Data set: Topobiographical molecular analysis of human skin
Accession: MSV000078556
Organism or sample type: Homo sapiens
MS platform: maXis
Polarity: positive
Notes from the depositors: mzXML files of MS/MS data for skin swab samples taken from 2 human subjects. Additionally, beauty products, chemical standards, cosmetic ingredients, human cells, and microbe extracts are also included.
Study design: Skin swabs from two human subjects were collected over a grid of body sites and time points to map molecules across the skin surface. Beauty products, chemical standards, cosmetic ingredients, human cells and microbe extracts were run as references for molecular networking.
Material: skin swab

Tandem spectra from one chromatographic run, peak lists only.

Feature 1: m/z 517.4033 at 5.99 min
mz,intensity
95.017,12
111.076,12
119.086,14
121.065,23
133.086,25
147.081,14
178.115,19
220.160,12
232.128,12
233.191,37
277.214,18
278.223,17
296.190,13
302.222,16
321.240,18
323.733,13
342.699,16
390.273,13
416.230,16
419.266,13
458.746,13
495.254,20
508.292,13
508.840,72
509.342,100
509.837,20
510.355,13
511.320,45
512.318,15
515.291,13
515.383,12

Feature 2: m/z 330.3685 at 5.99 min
mz,intensity
105.033,33
111.115,7
120.067,7
125.133,7
149.060,100
150.063,6
178.168,6
181.924,5
205.109,6
206.050,7
217.097,6
253.216,6
257.149,7
268.292,5
281.174,7
282.318,6
284.062,5
294.253,6
294.309,7
295.249,7
295.320,6
307.911,6
310.179,6
311.139,7
312.271,6
312.326,72
313.329,16
314.328,5
328.324,7

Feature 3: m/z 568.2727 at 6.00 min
mz,intensity
91.055,3
105.034,23
106.035,4
117.070,2
120.042,2
140.113,3
149.060,100
150.066,16
155.094,2
193.086,51
194.091,5
205.200,2
227.175,3
265.169,3
285.841,2
293.046,2
295.065,4
297.173,2
299.790,3
312.178,2
339.723,2
341.103,43
342.106,24
343.104,4
385.126,12
408.201,2
425.256,2
439.286,2
509.481,2
531.475,2
536.373,2
550.197,2
551.186,3
566.348,2

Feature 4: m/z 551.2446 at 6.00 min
mz,intensity
86.106,5
105.034,20
106.036,17
133.088,5
147.045,6
149.060,100
149.131,5
150.065,14
150.126,5
163.084,7
168.117,6
175.993,6
189.051,6
193.085,47
194.088,9
195.105,6
205.223,5
207.144,5
237.154,6
249.114,8
299.171,7
315.232,6
337.108,10
338.105,11
341.102,18
342.732,5
343.118,7
385.130,14
433.487,6
481.983,5
485.223,6
517.216,8
519.710,6
519.803,6
526.988,8
527.778,7

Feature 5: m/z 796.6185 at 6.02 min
mz,intensity
113.063,23
115.056,23
118.083,29
131.068,23
137.130,23
149.107,32
165.109,26
166.089,25
211.127,23
217.097,26
222.129,25
232.052,28
233.190,41
234.199,23
263.155,23
277.002,23
277.214,58
282.994,23
293.101,30
297.121,27
315.191,26
337.108,45
495.225,24
529.282,25
547.277,26
555.757,26
568.091,24
579.091,25
598.719,27
690.733,28
721.460,24
736.761,27
760.326,30
779.516,100
780.516,70
781.537,28

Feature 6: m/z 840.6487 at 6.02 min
mz,intensity
117.096,36
119.085,63
121.065,53
129.073,47
143.068,34
147.082,34
148.089,36
149.133,49
157.102,36
159.114,42
161.125,39
162.098,41
165.206,34
170.092,41
177.108,41
217.164,41
233.186,100
233.210,47
239.062,34
251.142,36
255.109,47
258.135,36
267.164,36
271.153,42
277.216,34
287.161,34
293.067,42
497.759,47
586.165,49
599.235,44
600.794,39
625.448,42
751.296,46
773.469,36
823.552,97
834.062,36

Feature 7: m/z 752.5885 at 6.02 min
mz,intensity
91.057,19
102.950,19
108.093,26
111.042,23
120.051,20
135.081,20
149.094,18
167.087,21
171.123,23
177.110,23
200.094,21
209.145,22
221.139,19
227.007,20
233.190,53
240.090,20
270.015,23
277.148,20
304.012,22
309.171,19
357.125,20
377.178,24
397.272,21
422.190,21
424.210,20
454.230,19
455.243,21
484.241,47
512.078,19
544.759,20
583.329,28
703.289,20
714.773,21
735.491,100
736.494,32
738.486,20

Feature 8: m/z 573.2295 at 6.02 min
mz,intensity
149.017,8
149.063,9
180.009,11
187.061,8
191.181,9
203.058,10
207.786,12
209.152,10
209.172,10
210.154,8
227.165,9
233.085,16
237.132,10
243.156,9
245.228,10
261.112,25
284.156,11
293.206,10
300.155,10
337.106,45
338.098,15
365.137,100
366.135,17
367.144,9
368.672,10
370.087,9
384.227,10
399.188,10
404.217,10
416.068,9
503.217,9
519.280,10
528.317,8
528.975,8
537.322,10
571.394,16

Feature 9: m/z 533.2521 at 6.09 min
mz,intensity
105.033,11
106.035,2
163.075,8
164.079,2
362.127,100
363.128,13
364.126,3
381.099,5
399.111,9
503.135,13
504.140,5
521.150,3

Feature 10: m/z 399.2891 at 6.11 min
mz,intensity
98.981,13
101.093,9
105.036,13
128.110,6
129.070,7
143.011,6
143.032,6
145.957,8
149.058,7
153.103,8
163.075,33
199.073,78
200.080,11
201.077,7
225.085,7
235.238,7
243.091,7
245.219,7
261.188,9
297.025,6
299.162,100
300.162,19
311.052,6
340.174,6
359.202,6
363.302,7

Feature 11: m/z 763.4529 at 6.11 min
mz,intensity
141.087,3
146.981,7
160.991,2
163.076,7
215.023,2
221.060,3
321.143,7
365.135,17
366.140,3
417.075,4
421.080,3
421.232,100
422.236,25
423.237,3
435.089,3
436.089,2
437.084,3
761.494,3

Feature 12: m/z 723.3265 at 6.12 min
mz,intensity
105.041,2
115.091,2
163.074,3
199.116,2
318.190,2
351.153,2
380.247,2
381.110,100
382.112,27
383.111,11
384.321,2
435.240,2
523.297,2
628.366,2

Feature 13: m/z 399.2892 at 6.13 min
mz,intensity
101.096,7
105.033,15
107.087,8
133.090,8
143.008,19
145.013,7
147.079,7
163.071,11
164.081,11
199.073,100
200.078,18
225.091,5
243.097,10
245.107,7
264.273,8
299.162,94
299.250,8
300.166,13
301.159,7
310.319,11

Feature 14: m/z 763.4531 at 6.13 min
mz,intensity
95.045,2
105.037,3
135.124,3
146.981,7
160.989,6
163.076,7
164.081,2
183.082,3
197.010,4
203.039,3
221.057,8
247.078,3
280.205,2
319.044,3
321.143,4
322.146,4
365.136,14
366.138,6
367.139,3
417.079,5
417.704,3
418.085,4
419.083,3
421.233,100
422.236,24
422.767,2
423.236,5
435.087,6
436.083,4
437.084,5
595.358,3
604.284,2
647.813,2
694.480,3
760.228,4
761.206,3

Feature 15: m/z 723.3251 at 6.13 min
mz,intensity
166.079,2
173.095,2
179.798,2
183.076,2
257.107,2
303.160,2
321.272,2
370.742,2
371.151,2
380.194,2
381.108,100
381.333,3
382.116,16
383.108,11
389.856,3
430.269,2
447.715,2
493.289,2
523.539,2
524.308,2
541.326,2
551.780,2
583.281,2
640.289,3

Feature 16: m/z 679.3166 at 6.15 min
mz,intensity
337.104,35
338.111,7
365.136,100
366.140,16

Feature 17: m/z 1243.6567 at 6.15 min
mz,intensity
192.090,22
193.111,22
196.122,20
207.115,24
219.123,27
235.140,25
245.154,20
257.142,27
294.222,23
327.200,38
390.151,26
440.237,24
441.283,30
458.018,22
501.299,22
502.305,21
543.312,33
681.390,21
722.881,23
823.370,24
831.854,24
883.405,64
943.433,72
966.457,22
998.358,25
1003.451,50
1063.376,27
1063.497,50
1064.467,26
1065.488,26
1067.556,25
1123.491,59
1124.509,33
1183.516,100
1184.518,59
1239.605,27

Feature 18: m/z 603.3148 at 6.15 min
mz,intensity
102.069,4
107.080,4
117.098,3
160.995,4
161.130,4
163.076,4
175.152,4
213.122,5
221.082,4
225.153,6
226.151,3
234.942,4
239.090,4
240.118,3
243.159,4
261.109,33
263.110,4
289.081,4
307.231,4
337.113,7
353.239,4
365.136,100
365.211,5
366.142,22
368.128,4
372.260,4
391.043,4
401.743,4
429.185,5
450.180,4
487.244,4
489.334,4
536.350,3
552.308,3
570.226,4
586.532,5

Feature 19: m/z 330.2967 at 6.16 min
mz,intensity
99.034,5
105.034,13
105.069,5
106.050,11
117.064,5
124.919,5
138.007,5
149.017,6
149.058,100
150.061,11
150.082,6
191.181,5
196.954,5
226.085,4
247.166,5
259.200,4
277.219,10
287.215,5
291.194,4
295.089,6
307.199,5
312.320,4
313.198,4
315.242,6

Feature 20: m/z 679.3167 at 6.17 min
mz,intensity
93.068,3
117.068,3
133.086,3
137.091,3
143.089,3
147.116,3
163.079,7
189.095,3
203.186,3
233.077,3
243.161,5
249.173,3
257.241,3
279.118,3
326.148,3
337.105,40
337.192,5
338.107,12
358.818,4
364.915,3
365.136,100
366.139,37
367.143,7
370.279,3
422.174,3
461.258,3
491.273,3
499.322,3
510.752,3
601.346,3
620.476,3
634.356,3
657.811,3
663.393,3
676.427,3
677.401,3

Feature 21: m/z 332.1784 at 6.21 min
mz,intensity
90.962,3
105.034,16
106.037,3
109.102,3
131.086,3
132.024,4
139.109,4
142.080,4
143.110,4
149.023,12
149.059,100
150.023,3
150.064,11
151.067,3
163.078,5
192.865,4
200.122,3
235.903,4
295.183,4
299.160,3
302.163,3
312.154,3
330.334,4

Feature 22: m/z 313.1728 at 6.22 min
mz,intensity
91.052,6
92.062,6
105.034,30
106.072,6
119.084,7
120.869,6
121.036,5
123.083,5
125.099,5
127.970,5
136.054,5
136.949,6
141.108,5
147.115,5
149.023,24
149.060,100
150.027,5
150.064,9
151.146,5
157.084,5
186.056,5
194.165,5
207.139,5
217.158,6
245.233,5
250.903,5
252.104,5
253.134,6
255.236,5
261.222,6
273.154,6
275.208,5
277.218,6
278.225,6
279.236,7
297.207,6

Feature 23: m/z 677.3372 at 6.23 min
mz,intensity
105.035,6
124.078,4
139.079,5
143.090,5
156.084,5
157.084,5
163.072,5
164.078,7
187.090,6
243.153,5
256.094,5
267.056,5
278.221,5
315.112,5
335.129,5
336.729,5
337.103,45
337.220,7
338.102,16
339.111,6
343.159,6
344.170,5
353.213,6
355.867,5
365.135,100
366.138,26
370.746,5
375.158,5
382.188,4
414.204,6
455.715,5
459.308,4
487.348,4
578.082,5
673.270,5
674.556,6

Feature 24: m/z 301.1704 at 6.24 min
mz,intensity
111.115,77
115.076,81
119.019,74
123.081,61
134.964,61
135.114,90
139.070,74
149.987,77
163.142,68
165.091,68
169.049,64
189.166,71
198.147,68
209.124,68
240.056,77
240.247,68
245.070,48
253.090,68
257.063,61
257.146,61
258.145,64
263.239,77
265.110,90
267.167,90
275.149,100
276.156,64
279.058,61
281.235,55
299.176,81

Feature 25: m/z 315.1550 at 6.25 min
mz,intensity
105.033,32
105.071,6
106.036,12
123.118,8
125.130,8
131.086,7
135.082,7
137.092,7
144.814,6
149.060,100
150.061,20
186.075,6
197.015,7
203.177,9
208.210,6
223.073,8
233.071,6
235.079,8
243.215,8
263.235,8
273.157,7
276.202,8
278.225,6
279.227,16
293.900,7
295.048,8
297.238,7
298.166,5
299.075,7

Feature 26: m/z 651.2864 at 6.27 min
mz,intensity
139.114,8
144.095,7
146.106,6
169.960,7
195.061,7
197.247,6
207.099,6
208.147,6
211.167,12
231.027,6
270.165,7
294.174,9
295.161,9
315.708,7
337.104,100
338.107,42
353.153,6
354.702,8
355.140,6
365.136,6
373.231,7
389.083,7
400.099,6
444.720,6
447.294,12
463.250,6
493.170,6
514.732,8
517.243,7
536.788,8
539.287,7
605.364,7
632.130,7
648.942,9
649.373,8
649.449,8

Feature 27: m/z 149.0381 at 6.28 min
mz,intensity
93.034,5
105.034,13
106.038,5
111.057,5
121.028,100
121.943,5
122.031,17
123.039,7
124.049,4
135.834,5

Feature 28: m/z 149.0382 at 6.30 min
mz,intensity
93.032,26
105.033,44
121.028,100
122.022,14
132.005,14
146.061,17

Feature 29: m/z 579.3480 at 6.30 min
mz,intensity
148.961,7
149.024,9
163.082,5
177.109,6
188.120,6
191.135,7
197.007,5
205.112,6
221.138,5
225.016,6
225.103,5
231.172,6
232.144,5
235.067,5
262.113,6
270.080,5
276.156,6
278.706,5
279.172,6
282.142,5
300.297,5
301.141,100
302.147,33
303.150,11
303.731,5
338.103,12
343.844,7
365.141,8
366.140,10
376.148,6
401.165,6
531.297,6
548.813,7
564.250,5
577.326,11
579.347,7

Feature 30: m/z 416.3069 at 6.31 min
mz,intensity
99.919,5
107.070,4
111.118,4
119.090,4
124.836,4
127.151,4
133.070,4
133.086,7
141.112,4
151.097,28
164.022,4
169.193,4
179.005,4
184.017,4
208.096,4
213.231,3
257.247,8
257.276,4
263.133,3
295.198,5
297.183,4
319.285,100
320.290,19
321.289,3
328.159,3
336.309,3
354.197,3
365.208,3
397.324,4
414.346,4
414.377,3

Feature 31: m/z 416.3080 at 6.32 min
mz,intensity
107.068,6
121.108,8
129.021,6
133.088,6
141.110,7
149.026,6
151.096,27
152.102,6
168.127,7
201.128,6
257.251,10
261.102,6
281.144,6
284.146,6
291.194,7
319.284,100
320.284,22
336.309,6
337.304,6
399.292,6
414.362,4
414.394,6
416.303,9

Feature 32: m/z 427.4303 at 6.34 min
mz,intensity
107.045,4
123.081,5
139.070,5
163.079,5
177.134,6
224.164,4
242.880,4
276.206,4
320.247,5
324.326,100
325.330,21
326.332,4
335.267,4
351.146,5
389.189,5
419.172,5
420.170,5
425.317,5

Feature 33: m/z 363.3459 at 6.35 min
mz,intensity
105.033,26
106.036,19
111.113,10
114.058,9
133.085,10
134.092,13
151.097,13
155.975,9
163.076,84
164.079,100
165.079,10
166.079,12
183.138,12
193.061,9
195.125,27
213.227,10
216.906,10
218.023,9
243.099,40
244.104,11
257.241,10
296.084,9
301.714,10
326.285,11
341.092,12
343.266,11
361.222,9
361.258,7

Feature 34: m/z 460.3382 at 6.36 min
mz,intensity
105.069,5
121.073,6
133.085,7
136.923,8
149.026,5
166.097,5
169.082,4
177.115,8
189.002,4
189.046,4
195.122,17
196.128,11
203.115,4
209.121,4
244.177,4
261.110,4
291.230,5
301.928,4
308.696,4
311.210,4
333.134,4
334.103,5
354.167,4
363.310,100
363.371,7
364.313,35
365.306,10
369.167,5
380.341,5
381.340,7
383.168,4
386.730,4
387.172,4
391.196,4
395.301,5
405.082,4

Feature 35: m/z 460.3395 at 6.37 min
mz,intensity
105.067,6
113.018,5
121.104,7
123.114,6
133.087,10
140.923,6
163.094,5
174.122,5
175.107,6
193.124,6
195.124,19
195.978,5
196.128,6
205.194,6
238.887,5
245.097,5
257.927,6
265.165,5
304.192,6
317.187,6
321.358,6
333.141,6
345.291,6
350.997,9
362.216,5
363.310,100
364.313,22
365.319,7
369.166,6
377.074,6
387.176,5
399.153,6
420.166,5
423.318,5
438.182,6
440.282,5

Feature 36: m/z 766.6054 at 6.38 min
mz,intensity
107.086,29
121.066,33
131.075,30
159.104,39
163.110,40
165.086,30
177.113,47
184.111,29
196.123,29
198.015,34
219.111,33
247.203,34
248.206,31
268.987,30
269.235,31
287.140,33
310.204,37
353.214,34
369.720,36
375.246,34
381.228,33
387.273,31
390.009,34
435.215,31
481.202,37
490.224,31
529.264,31
557.750,30
559.339,39
589.236,31
622.111,34
658.020,30
696.362,30
747.708,39
749.518,100
750.493,67

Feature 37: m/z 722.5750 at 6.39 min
mz,intensity
119.086,40
121.066,22
151.114,25
177.111,39
178.117,19
222.140,23
228.114,24
232.131,20
289.169,21
291.235,19
300.214,22
309.182,23
350.199,20
364.281,23
365.135,21
366.142,31
367.128,22
379.150,42
380.162,57
381.092,20
390.233,23
436.108,23
445.253,21
452.215,25
468.352,20
470.239,19
482.118,23
515.964,24
678.948,20
705.472,100
706.501,42
707.500,22
710.977,20
718.915,21
720.883,25
720.969,20

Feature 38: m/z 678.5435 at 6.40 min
mz,intensity
94.076,4
117.092,4
133.084,9
142.078,4
149.131,4
151.085,4
165.076,4
175.100,4
177.111,12
198.088,5
209.158,4
222.079,4
255.948,4
268.175,4
281.253,5
282.255,4
283.178,4
291.164,4
292.825,4
303.149,4
309.199,6
320.183,5
335.178,5
335.258,6
337.105,52
338.111,11
339.111,5
365.135,100
365.269,4
366.141,18
379.148,8
423.347,5
443.187,4
520.912,4
642.470,4
661.450,8

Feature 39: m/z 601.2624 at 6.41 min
mz,intensity
106.036,9
133.068,8
133.088,8
133.968,9
163.092,8
166.089,9
177.112,10
199.119,12
209.043,8
210.117,9
214.162,10
243.158,9
249.821,10
261.113,19
285.005,8
287.154,8
316.805,8
320.225,9
323.239,10
337.110,13
340.883,11
365.134,100
365.265,10
366.135,25
399.218,11
400.154,9
408.804,10
461.258,10
501.243,9
532.168,9
565.980,9
594.397,8
594.918,11
598.467,9
599.363,10
599.537,10

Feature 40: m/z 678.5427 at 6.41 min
mz,intensity
121.064,9
127.148,6
131.070,6
134.089,6
149.054,8
166.090,10
168.107,9
177.112,7
188.102,6
195.036,6
232.153,6
245.232,6
247.203,15
267.230,9
285.052,5
291.236,6
295.701,6
337.104,58
338.108,15
343.269,6
350.202,7
365.134,100
366.138,35
367.138,5
367.872,8
369.168,6
372.187,5
381.201,6
381.279,6
444.100,6
460.238,6
492.287,5
556.601,7
661.445,27
662.454,12
664.462,6
